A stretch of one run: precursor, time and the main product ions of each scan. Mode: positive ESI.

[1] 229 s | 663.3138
strong (>30%): 628.3385 629.3405
medium (5-30%): 386.1654 361.1780 517.2054 663.3172 499.1899 303.1266 275.1322 175.1167 285.1198 404.1752 368.1542 202.0828 535.2130 661.3642 257.1198 518.2084 341.1436 304.1246 129.1038 660.3788

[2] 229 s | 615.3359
strong (>30%): 171.1123 143.1184 385.2062 332.1457 286.1408 419.1767 201.1235 147.0770 129.1012 229.1523 242.1499 173.1296 199.1781 357.2140
medium (5-30%): 498.2960 270.1433 185.0911 244.0919 215.1384 182.0791 386.2130 244.1276

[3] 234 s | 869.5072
strong (>30%): 598.3547 580.3430 272.1581 869.5096 467.2596
medium (5-30%): 570.3539 485.2706 599.3564 581.3470 499.2903 371.2216 481.2739 197.1314 571.3467 552.3510 240.1361 344.1196 353.2172 129.1027 187.1084 468.2527 486.2775

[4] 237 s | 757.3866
strong (>30%): 757.3897
medium (5-30%): 129.1014 755.3729 754.3634 444.2098 187.1080 372.2049 217.1147 755.4391 244.1251
weak (<5%): 699.3490 215.1342 755.8566 754.4993 514.2772 615.3478 244.1060 276.1546 201.1242 283.1764 447.1892 753.4310

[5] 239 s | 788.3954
strong (>30%): 788.4021 227.1748 199.1794
medium (5-30%): 786.4274 355.2356 470.2618 221.1270 462.2275 785.8881 284.1920 571.3110 228.1739 785.3879 204.0964 333.1822 785.4341 558.2776 229.1552 232.1398 200.1826 675.3181 658.2900

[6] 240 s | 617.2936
strong (>30%): 474.2673 599.2777 617.2886 126.0235 492.2795 581.2643 129.0999 338.2552 208.0592 600.2936 582.2727 335.2365 540.0102 187.1372 475.2800 319.2378
medium (5-30%): 159.1141 255.1463 207.1104 385.2198 110.0684 457.2501

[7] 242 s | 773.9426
strong (>30%): 480.2732
medium (5-30%): 481.2765 498.2851 462.2623 516.2932 482.2744 499.2870 463.2676
weak (<5%): 126.0203 355.2609

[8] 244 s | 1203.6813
strong (>30%): 1031.5922 480.2749 1032.5918 1033.5841 516.2970
medium (5-30%): 498.2889 1034.5962 517.2965 481.2873 462.2709 498.2365 499.2972 350.2052 480.2112 854.5009
weak (<5%): 772.3803 867.4481 687.3339 870.4685 1148.6517 686.2209 945.4404

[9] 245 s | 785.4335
strong (>30%): 480.2738 538.2763 481.2764 498.2887
medium (5-30%): 462.2564 499.2935 482.2743 516.2935 539.2800 520.2682 126.0220 355.2610 517.2842 464.2690 540.2708
weak (<5%): 501.2801 463.2635 337.2524 518.3067 451.2682 503.2598 544.3369

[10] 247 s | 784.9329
strong (>30%): 480.2715 538.2778 481.2788 498.2834
medium (5-30%): 462.2591 516.2911 126.0205 482.2749 499.2814 533.3243 463.2658 539.2782 500.2841 781.4780 483.2670 337.2516
weak (<5%): 516.2532 534.3240 517.3154 540.2691 337.2809 199.1455

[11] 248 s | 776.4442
strong (>30%): 480.2743
medium (5-30%): 481.2773 498.2841 462.2632 482.2761 516.2967 499.2881 463.2676
weak (<5%): 126.0207 337.2481 355.2611

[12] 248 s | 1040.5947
strong (>30%): 480.2721 1031.5856 516.2982 1032.5743 498.2801
medium (5-30%): 481.2759 538.2769 1033.5826 462.2626 482.2706 539.2907 500.2733 517.2916 1031.5066 499.2872 1035.5918 536.2372 525.2379 518.2707 553.2679 483.3002 854.9521

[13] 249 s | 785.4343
strong (>30%): 480.2714
medium (5-30%): 538.2764 481.2776 498.2840 462.2635 516.2914 539.2733 482.2760 499.2823 337.2456 538.2268 517.2999 463.2614 540.2760
weak (<5%): 464.2657 538.1765 498.2095 355.2668 538.3580

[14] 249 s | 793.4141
strong (>30%): 480.2773 462.2614
medium (5-30%): 481.2704 498.2866 463.2593 482.2707 538.2742 535.7690 584.2831 456.7401 464.2805 355.2467 405.2050 472.2560 219.0849 455.2325 245.0957
weak (<5%): 239.1429 551.1899 793.4241 539.3055 521.2186

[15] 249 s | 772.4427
strong (>30%): 480.2733
medium (5-30%): 481.2778 498.2841 462.2634 516.2961 499.2883 482.2761 463.2657
weak (<5%): 337.2506 517.2964 126.0206

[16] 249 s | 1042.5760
strong (>30%): 480.2731 481.2798 1031.5785
medium (5-30%): 498.2856 462.2646 538.2700 1032.5857 499.2814 516.2926 533.3272 532.3228 517.3002 539.2730 1033.5924 463.2642 524.2532 481.2111 527.2762 1031.4871 779.9604 1033.5415 1034.5858

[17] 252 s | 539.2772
strong (>30%): 148.0029 502.2547 520.2686
medium (5-30%): 229.1516 129.0989 110.0697 355.2607 484.2403 503.2574 283.1786 126.0229 413.2618 539.2785 337.2487 131.1079 328.1822 504.2320 159.1088 201.1171 529.2777 249.1172 521.2637

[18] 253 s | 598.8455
strong (>30%): 242.1460 157.1327 185.1264 327.2338
medium (5-30%): 243.1521 355.2269 229.1518 275.1660 86.0940 462.2608 555.2552 185.1626 480.2733 169.1299 143.1195 556.2430 455.2041 342.1233 187.1093 554.2352 197.1246 173.1259

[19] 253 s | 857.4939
strong (>30%): 599.8528 600.3544 480.2738 600.8608
medium (5-30%): 454.2594 481.2769 327.2331 355.2284 462.2621 498.2807 598.8345 126.0206 355.2562 601.3474 157.1281 612.2838 480.2149 599.3473 598.7911 460.2393 516.2817 379.2215

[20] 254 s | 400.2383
strong (>30%): 120.0795 143.1160
medium (5-30%): 157.0953 185.0905 173.1257 255.1425 272.1700 201.1208 175.1167 171.1124 121.0827 212.1378 115.0863 144.1191 167.0798 296.1675 129.1019 197.0983 185.1615 172.1067 112.0856
weak (<5%): 217.1287

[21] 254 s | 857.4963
strong (>30%): 599.8535 480.2728 600.3553 498.2835
medium (5-30%): 462.2641 481.2768 454.2629 600.8602 482.2718 516.2852 337.2484 599.3514 518.2859 601.2958 603.3409 598.8362 455.2708 496.2862 345.1469 327.2228 601.3661 538.2834

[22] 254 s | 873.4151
strong (>30%): 643.2532 572.2136 501.1823 388.0954 480.2768 573.2132
medium (5-30%): 462.2637 473.1807 644.2522 389.0979 126.0192 481.2744 199.1404 355.2621 756.3437 337.2623 498.2870 502.1978 231.0587 231.1685 227.1038 227.1775

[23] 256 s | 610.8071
strong (>30%): 159.0887
medium (5-30%): 197.1272 244.1271 136.0723 129.1017 373.1487 120.0779 104.0549 316.1306 215.1343 227.0952 242.1471 126.0212 86.0949 201.1132 216.0982 244.1606 187.1049 169.1363 288.1328 201.0851 293.1093

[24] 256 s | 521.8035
strong (>30%): 120.0796 143.1152 171.1129 129.1007
medium (5-30%): 185.0892 110.0718 86.0971 428.2598 215.1351 318.1779 235.1026 157.0961 213.1608 199.1786 159.0913 462.2607 187.1046 243.1314 141.1012 300.1572 465.2600 363.2202

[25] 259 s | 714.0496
strong (>30%): 478.2605 301.1840 637.8115 496.2634 487.2507 638.3223 203.1010 460.2453 480.2619 462.2615 86.0989 120.0782 201.1245 126.0220 185.1573
medium (5-30%): 302.1825 229.1511 284.1519 213.1585 433.7593 639.3129 187.1023

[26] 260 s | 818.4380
strong (>30%): 818.4346 462.2647 496.2740 486.2640 480.2729
medium (5-30%): 498.2849 478.2567 126.0240 632.3338 446.2611 481.2731 373.1887 229.1574 600.3185 543.2851 375.2249 688.3448 687.3409 242.1506 470.2606 544.2978 129.1022

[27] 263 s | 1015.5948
strong (>30%): 462.2664 498.2879 480.2768 516.2991 463.2705
medium (5-30%): 481.2816 464.2792 499.2932 337.2519 517.3046 496.2732 482.2838
weak (<5%): 500.2913 465.2845 478.2643 1015.5899 497.2762 514.2828

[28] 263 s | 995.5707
strong (>30%): 464.2836 462.2716 480.2770 498.2862 337.2534
medium (5-30%): 463.2745 516.3043 496.2769 460.2534 497.2747 465.2761 481.3039 338.2475 482.2677 480.2312 499.2929 208.0594 239.1511 514.2838 139.0635 212.1120 355.2436

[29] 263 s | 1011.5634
strong (>30%): 462.2674 480.2805 498.2920
medium (5-30%): 516.3013 463.2740 481.2789 464.2860 337.2550 499.2927 496.2748
weak (<5%): 478.2648 482.2915 517.3021

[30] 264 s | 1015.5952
strong (>30%): 462.2687 480.2784 498.2892 463.2717
medium (5-30%): 516.2996 481.2820 499.2938 517.3047 464.2784 337.2528 482.2834 500.2876
weak (<5%): 465.2711 518.3000

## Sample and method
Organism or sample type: Mus musculus
MS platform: maXis
Method: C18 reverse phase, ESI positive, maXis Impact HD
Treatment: gavage of Glycocholic acid
Health: healthy
Material: duodenum
Background: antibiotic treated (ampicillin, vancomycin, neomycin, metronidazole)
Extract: methanol-water (7:3)
Project: Antibiotic Mice All Tissue
